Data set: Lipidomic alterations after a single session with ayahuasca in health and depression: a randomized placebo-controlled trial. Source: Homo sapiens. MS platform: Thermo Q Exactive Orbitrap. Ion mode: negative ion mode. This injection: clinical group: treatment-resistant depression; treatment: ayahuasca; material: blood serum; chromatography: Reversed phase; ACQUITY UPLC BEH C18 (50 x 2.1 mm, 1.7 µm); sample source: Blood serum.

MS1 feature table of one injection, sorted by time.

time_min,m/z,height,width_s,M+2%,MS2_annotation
8.49,389.309,1.1e7,58,-,
8.49,112.986,2.0e6,37,-,
8.49,661.526,1.0e6,35,-,
8.49,365.266,6.4e5,60,-,
8.55,112.986,2.1e6,15,-,
8.55,686.569,6.0e5,51,-,
8.57,520.282,1.2e6,70,-,
8.57,853.590,8.2e5,7,-,
8.57,459.328,6.5e5,19,-,
8.57,662.529,5.4e5,26,-,
8.61,390.312,2.8e6,59,-,
8.65,683.594,1.1e6,49,-,
8.67,445.353,2.7e6,6,-,
8.70,684.597,5.1e5,49,-,
8.71,539.325,7.9e5,36,-,
8.72,465.335,1.2e6,35,-,
8.72,466.344,6.2e5,69,-,
8.72,445.257,5.7e5,16,-,
8.74,441.263,2.6e7,77,38,
8.74,603.251,7.5e5,42,-,
8.75,451.292,1.8e7,69,-,
8.75,618.299,3.2e6,108,-,
8.75,466.275,6.0e5,66,-,
8.76,465.307,2.9e8,71,7,C23H45O9-
8.76,405.286,7.9e6,68,-,
8.76,591.280,3.5e6,100,52,
8.76,519.279,3.4e6,72,-,
8.76,543.285,2.5e6,62,-,
8.76,689.558,1.5e6,24,21,
8.76,483.264,9.4e5,47,-,
8.76,669.296,9.0e5,44,-,
8.76,396.348,8.7e5,4,-,
8.76,585.331,5.9e5,61,-,
8.77,493.339,5.3e6,118,-,
8.77,885.550,1.4e6,6,-,
8.77,543.229,7.2e5,35,-,
8.88,465.041,5.2e5,8,-,
8.90,465.352,7.2e5,71,-,
8.90,507.478,6.1e5,25,-,
8.94,453.288,1.4e6,67,-,
8.98,452.295,5.1e6,67,-,
9.00,547.313,7.5e5,66,-,
9.00,469.311,7.1e5,35,-,
9.02,112.986,2.1e6,8,-,
9.03,564.344,8.7e5,6,-,
9.05,555.303,2.4e6,99,-,
9.05,465.342,2.1e6,72,-,
9.05,494.341,1.8e6,90,-,
9.11,601.309,9.2e5,100,-,
9.13,615.324,9.2e6,101,20,
9.13,619.300,1.4e6,101,-,
9.20,496.313,8.0e5,117,-,
9.23,864.576,9.6e5,25,-,PC 38:6; C46H80NO8P [M+CH3COO]-
9.41,620.298,7.0e5,88,-,
9.48,509.359,5.1e5,4,-,
9.72,146.966,9.9e6,118,-,
9.99,670.574,1.3e6,11,-,
9.99,643.555,8.0e5,12,-,
10.00,667.600,3.0e6,14,12,
10.02,671.578,5.5e5,10,-,
10.05,582.377,5.4e5,13,-,
10.06,840.576,1.8e6,28,17,
10.06,549.525,5.0e5,29,-,
10.09,585.329,2.0e6,6,16,
10.11,648.325,5.2e5,6,-,
10.18,507.354,1.8e7,22,6,
10.18,510.329,2.0e6,58,-,
10.18,377.058,6.3e5,152,-,
10.19,483.310,1.5e6,23,41,
10.26,317.037,1.4e6,153,-,
10.26,367.358,6.9e5,13,-,
10.30,353.014,7.2e5,81,-,
10.34,288.909,5.7e5,37,-,
10.36,172.958,7.7e6,50,-,
10.37,392.905,5.6e5,35,-,
10.38,173.957,8.9e5,45,-,
10.38,217.014,5.0e5,11,-,
10.39,997.829,1.2e6,5,-,
10.39,174.955,5.4e5,43,-,
10.39,490.873,5.1e5,34,-,
10.40,389.309,5.9e6,128,-,
10.42,591.318,2.7e6,23,-,
10.42,941.805,8.7e5,6,58,
10.42,232.979,7.8e5,45,-,
10.42,687.310,7.7e5,21,-,
10.42,801.264,7.6e5,8,58,
10.42,765.287,5.9e5,32,-,
10.42,187.010,5.5e5,77,-,
10.43,451.292,8.3e6,43,-,
10.43,154.947,4.8e6,48,-,
10.43,965.851,1.9e6,5,19,
10.43,254.961,1.6e6,49,-,
10.43,217.039,1.1e6,68,-,
10.43,591.572,1.1e6,12,-,
10.43,520.282,7.5e5,44,-,
10.43,155.947,7.1e5,27,-,
10.43,453.289,6.7e5,25,-,
10.43,234.921,6.6e5,34,-,
10.43,968.824,5.8e5,5,-,
10.43,768.316,5.7e5,7,32,
10.43,465.280,5.2e5,6,-,
10.44,468.309,1.7e6,45,-,
10.44,741.297,7.9e5,12,69,
10.44,216.992,5.8e5,130,-,
10.44,544.287,5.2e5,40,-,
10.45,232.925,6.1e6,46,-,
10.45,202.987,4.7e6,62,-,
10.45,479.322,1.1e6,40,-,
10.46,310.902,2.4e6,35,-,
10.46,615.271,8.3e5,27,-,
10.47,292.892,2.6e6,39,-,
10.47,597.350,7.7e5,21,-,
10.47,370.869,6.9e5,28,-,
10.47,311.902,6.3e5,28,-,
10.47,352.948,5.9e5,40,-,
10.49,270.926,1.1e6,46,-,
10.49,414.887,9.4e5,48,-,
10.50,477.326,3.8e6,28,-,
10.50,434.861,9.5e5,35,-,
10.50,543.230,7.1e5,21,-,
10.50,360.977,6.3e5,28,-,
10.50,465.342,6.0e5,28,-,
10.51,540.321,1.6e7,31,12,
10.51,523.331,9.5e6,30,13,
10.51,452.295,2.3e6,41,-,
10.51,657.371,1.8e6,18,22,
10.51,286.912,1.2e6,39,-,
10.51,660.346,8.3e5,14,-,
10.51,381.374,7.6e5,15,-,
10.51,465.273,7.3e5,40,-,
10.51,675.291,7.0e5,38,-,
10.51,394.981,5.2e5,21,-,
10.52,441.263,1.6e7,51,-,
10.52,236.992,3.1e6,56,-,
10.52,314.928,2.3e6,45,15,
10.52,284.991,1.4e6,48,-,
10.52,543.285,1.3e6,35,-,
10.52,519.240,1.2e6,41,57,
10.52,336.910,8.8e5,42,-,
10.52,366.993,8.2e5,52,-,
10.52,390.914,6.2e5,33,-,
10.52,561.287,5.9e5,25,-,
10.52,293.891,5.8e5,29,-,
10.53,537.347,1.2e8,29,13,
10.53,513.302,1.1e7,25,41,
10.53,124.991,3.3e6,30,-,
10.53,208.935,2.0e6,48,-,
10.53,478.327,1.3e6,23,-,
10.53,400.999,8.6e5,58,-,
10.53,633.327,8.5e5,12,52,
10.53,448.997,5.1e5,31,-,
10.53,480.325,5.1e5,16,-,
10.54,127.001,2.7e6,48,-,
10.54,444.262,1.9e6,39,-,
10.54,254.949,1.9e6,46,-,
10.54,390.313,1.4e6,90,-,
10.54,690.365,7.4e5,17,-,
10.54,292.946,6.9e5,39,-,
10.56,412.895,1.1e6,42,-,
10.56,406.289,8.8e5,40,-,
10.56,336.964,5.9e5,45,-,
10.57,352.929,2.5e6,53,-,
10.57,396.931,1.2e6,50,-,
10.57,238.989,5.2e5,35,-,
10.58,210.932,8.3e5,42,-,
10.58,476.984,5.6e5,55,-,
10.59,443.260,6.5e6,50,-,
10.59,374.894,1.7e6,42,-,
10.59,233.924,1.0e6,43,-,
10.59,566.380,9.9e5,19,-,
10.59,645.297,7.6e5,6,-,
10.61,434.932,9.9e5,50,-,
10.61,318.995,9.7e5,47,-,
10.61,250.981,6.0e5,57,-,
10.61,705.317,5.8e5,6,-,
10.62,519.279,2.3e6,57,-,
10.62,673.348,8.2e5,27,-,
10.62,547.313,6.0e5,44,-,
10.62,568.353,5.1e5,22,-,
10.63,747.331,1.3e6,28,-,
10.63,666.318,7.7e5,22,-,
10.63,465.342,5.8e5,6,-,
10.64,688.366,4.6e6,26,-,
10.64,565.378,2.3e6,28,-,
10.64,451.452,6.2e5,13,-,
10.64,217.014,5.8e5,37,-,
10.64,394.980,5.5e5,36,-,
10.65,478.934,5.1e5,16,-,
10.66,374.992,4.5e6,102,-,
10.66,330.893,7.4e5,41,-,
10.67,687.364,9.0e6,28,-,
10.67,627.342,3.6e6,23,25,
10.67,690.338,3.5e6,23,30,
10.67,663.320,3.0e6,24,65,
10.67,605.480,2.8e6,5,-,
10.67,689.363,2.5e6,26,-,
10.67,274.972,1.4e6,54,-,
10.67,741.335,1.2e6,17,32,
10.67,137.027,7.5e5,29,-,
10.67,509.354,6.9e5,8,-,
10.67,143.021,6.7e5,76,-,
10.67,358.946,6.0e5,33,-,
10.67,474.854,5.8e5,38,-,
10.67,581.435,5.6e5,5,-,
10.67,141.023,5.4e5,42,-,
10.67,551.363,5.1e5,28,-,
10.70,215.005,2.5e6,63,-,
10.71,142.020,3.2e6,111,-,
10.71,633.619,1.2e6,12,-,
10.72,748.332,8.1e5,30,-,
10.72,418.913,7.1e5,50,-,
10.72,723.286,6.2e5,20,-,
10.72,611.365,5.5e5,25,-,
10.73,223.020,3.5e6,109,-,
10.73,300.009,1.2e6,116,-,
10.73,395.389,8.8e5,9,-,
10.73,218.999,7.2e5,80,-,
10.73,837.326,5.6e5,22,63,
10.73,216.994,5.5e5,61,-,
10.75,382.013,6.9e5,83,-,
10.76,299.081,1.9e6,103,-,
10.76,465.467,7.5e5,11,-,
10.77,299.006,1.4e7,151,-,
10.79,239.060,7.1e5,92,-,
10.80,456.995,2.0e6,114,-,
10.80,538.999,7.8e5,120,-,
10.83,387.026,1.2e6,84,-,
10.83,228.040,6.5e5,133,-,
10.84,305.023,2.7e6,107,-,
10.84,375.996,6.0e5,50,-,
10.85,219.007,1.2e6,96,-,
10.85,574.966,5.0e5,43,-,
10.87,463.012,2.1e6,117,-,
10.87,220.996,2.0e6,174,-,
10.87,493.499,7.5e5,12,-,
10.87,409.405,7.4e5,15,-,
10.87,679.552,7.4e5,5,-,
10.90,675.666,1.2e6,11,-,
10.96,229.038,5.2e5,153,-,
10.97,507.514,7.8e5,12,-,
10.98,949.855,6.6e5,7,-,
10.99,423.421,7.1e5,14,-,
10.99,655.552,6.6e5,5,-,
10.99,654.579,6.3e5,6,-,
10.99,627.560,5.3e5,6,-,
11.01,651.605,1.5e6,5,-,C40H79N2O4-
11.01,609.386,9.5e5,22,-,
11.02,381.009,5.6e6,115,-,
11.02,718.717,6.2e5,9,-,
11.03,137.027,8.6e5,53,-,
11.03,379.252,7.0e5,78,-,
11.03,351.221,5.7e5,40,-,
11.05,787.377,7.0e5,7,-,
11.06,717.713,1.2e6,10,-,
11.08,913.556,5.2e5,13,-,
11.09,877.531,5.2e5,11,-,
11.10,535.546,8.7e5,9,-,
11.10,198.052,6.5e5,87,-,
11.11,907.562,1.1e6,14,-,
11.11,773.598,9.0e5,6,-,
11.13,857.566,2.3e6,16,-,
11.13,549.562,8.5e5,10,-,
11.13,749.553,7.3e5,4,-,
11.13,1039.529,6.7e5,15,-,
11.13,936.595,6.3e5,14,-,
11.13,1003.553,5.1e5,11,-,
11.14,389.273,1.7e6,5,-,
11.14,701.594,5.7e5,17,-,
11.14,980.563,5.4e5,15,-,
11.15,795.569,5.0e5,16,-,
11.16,853.590,1.1e7,16,32,
11.16,829.546,4.5e6,17,58,
11.16,856.561,3.3e6,16,-,
11.16,793.567,1.6e6,16,-,
11.16,858.566,1.3e6,16,-,
11.16,136.991,1.0e6,117,-,
11.16,908.565,6.3e5,17,-,
11.16,1041.528,6.2e5,12,-,
11.17,833.545,7.1e5,13,-,
11.18,759.760,8.0e5,9,-,
11.20,794.569,1.1e6,13,-,
11.21,577.593,8.9e5,9,-,
11.22,197.049,1.3e7,137,-,
11.22,832.546,1.7e6,16,-,
11.22,935.594,8.9e5,17,-,
11.22,979.560,5.3e5,15,-,
11.23,545.015,6.8e5,81,-,
11.23,981.561,5.9e5,9,-,
11.26,591.608,8.1e5,9,-,
11.27,901.586,2.2e6,15,67,
11.27,928.600,2.1e6,11,40,
11.27,761.598,2.0e6,21,-,
11.27,865.607,1.5e6,12,43,
11.28,775.613,6.9e7,19,26,
11.28,778.588,1.7e7,21,24,
11.28,751.569,1.1e7,17,-,
11.28,925.630,5.4e6,16,40,
11.28,754.569,2.6e6,16,-,
11.28,985.597,1.0e6,14,52,
11.28,857.615,1.0e6,13,-,
11.28,895.638,9.7e5,13,-,
11.28,763.600,7.4e5,15,-,
11.28,841.590,7.3e5,13,-,
11.28,801.807,6.3e5,9,-,
11.28,806.618,6.2e5,11,-,
11.28,799.553,5.1e5,17,-,
11.32,716.588,9.3e5,17,-,
11.33,829.585,2.0e6,16,24,
11.33,755.570,8.8e5,16,-,
11.33,633.655,6.9e5,9,-,
11.33,619.640,6.9e5,9,-,
11.35,198.048,5.6e5,69,-,
11.36,753.568,5.2e6,16,-,
11.36,715.586,1.6e6,19,-,
11.36,762.600,1.3e6,22,-,
11.36,979.603,6.5e5,9,-,
11.38,752.571,6.0e6,18,-,
11.38,803.644,1.9e6,19,35,
11.38,858.618,7.4e5,9,-,
11.45,675.702,6.2e5,7,-,
11.46,699.615,5.6e5,21,-,
11.52,703.733,5.3e5,6,-,
11.55,421.299,1.2e6,103,-,
11.60,124.991,9.1e6,12,-,
11.70,365.267,1.9e6,129,-,
11.70,393.268,9.3e5,89,-,
11.70,387.203,6.5e5,95,-,
11.71,371.207,5.1e5,79,-,
11.76,255.124,5.4e5,100,-,
11.79,683.594,1.2e6,49,-,
11.82,171.103,1.5e6,117,-,C9H15O3-
11.82,259.155,7.0e5,89,-,
11.82,361.187,5.3e5,73,-,
11.83,431.229,6.6e5,84,-,
11.84,185.155,9.4e5,108,-,
11.86,313.165,1.1e6,109,-,
11.86,201.113,7.8e5,122,-,
11.86,271.228,6.0e5,99,-,
11.86,186.114,5.7e5,104,-,
11.87,256.236,2.9e6,107,-,
11.87,317.160,8.8e5,97,-,
11.87,403.197,6.4e5,55,-,
11.87,415.234,6.2e5,94,-,
11.87,357.192,6.2e5,104,-,
11.92,299.259,3.4e6,115,-,
11.92,339.290,1.1e6,96,-,
11.92,327.180,1.0e6,105,-,
11.92,686.569,9.5e5,77,-,
11.92,369.301,7.5e5,58,-,
11.92,327.254,6.7e5,95,-,
11.92,311.295,6.6e5,38,-,
11.92,401.218,6.1e5,77,-,
11.92,113.061,5.5e5,100,-,
11.93,283.264,2.2e7,111,-,
11.93,227.202,3.4e6,106,-,C14H27O2-
11.93,775.613,2.5e6,3,20,
11.93,255.197,1.8e6,95,-,
11.93,213.186,1.3e6,100,-,
11.93,659.550,1.2e6,85,-,
11.93,241.108,1.0e6,112,-,
11.93,373.187,8.5e5,75,-,
11.93,341.196,6.6e5,90,-,
11.93,475.255,5.9e5,66,-,
11.94,243.124,7.6e5,107,-,
11.94,253.217,5.9e5,82,-,
11.94,227.129,5.3e5,77,-,
11.95,185.118,5.5e5,105,-,
11.96,381.262,5.2e5,80,-,
11.97,242.176,6.1e5,112,-,
11.97,413.221,6.1e5,100,-,
11.99,199.170,2.2e6,115,-,C12H23O2-
11.99,271.119,6.8e5,124,-,
12.00,359.208,5.3e5,75,-,
12.00,275.150,5.0e5,87,-,
12.02,375.203,5.7e5,89,-,
12.04,213.150,1.8e6,105,-,
12.04,299.150,7.9e5,95,-,
12.04,169.087,5.4e5,96,-,
12.04,299.186,5.1e5,71,-,
12.05,337.236,1.5e6,125,-,
12.05,300.263,7.1e5,91,-,
12.05,331.140,6.9e5,99,-,
12.06,417.212,1.1e6,110,-,
12.07,255.233,1.8e7,104,-,
12.07,241.217,2.9e6,114,-,
12.07,171.139,2.9e6,137,-,
12.07,269.212,1.0e6,85,-,
12.07,273.134,9.1e5,117,-,
12.07,217.108,7.4e5,109,-,
12.08,297.243,2.3e6,100,-,
12.08,776.615,1.2e6,3,-,
12.08,281.249,1.1e6,90,-,
12.08,359.171,8.4e5,91,-,
12.08,257.140,7.1e5,110,-,
12.08,345.155,6.9e5,103,-,
12.08,333.156,6.1e5,93,-,
12.08,228.205,5.7e5,95,-,
12.10,331.176,6.3e5,80,-,
12.10,257.103,6.0e5,107,-,
12.10,239.129,5.3e5,79,-,
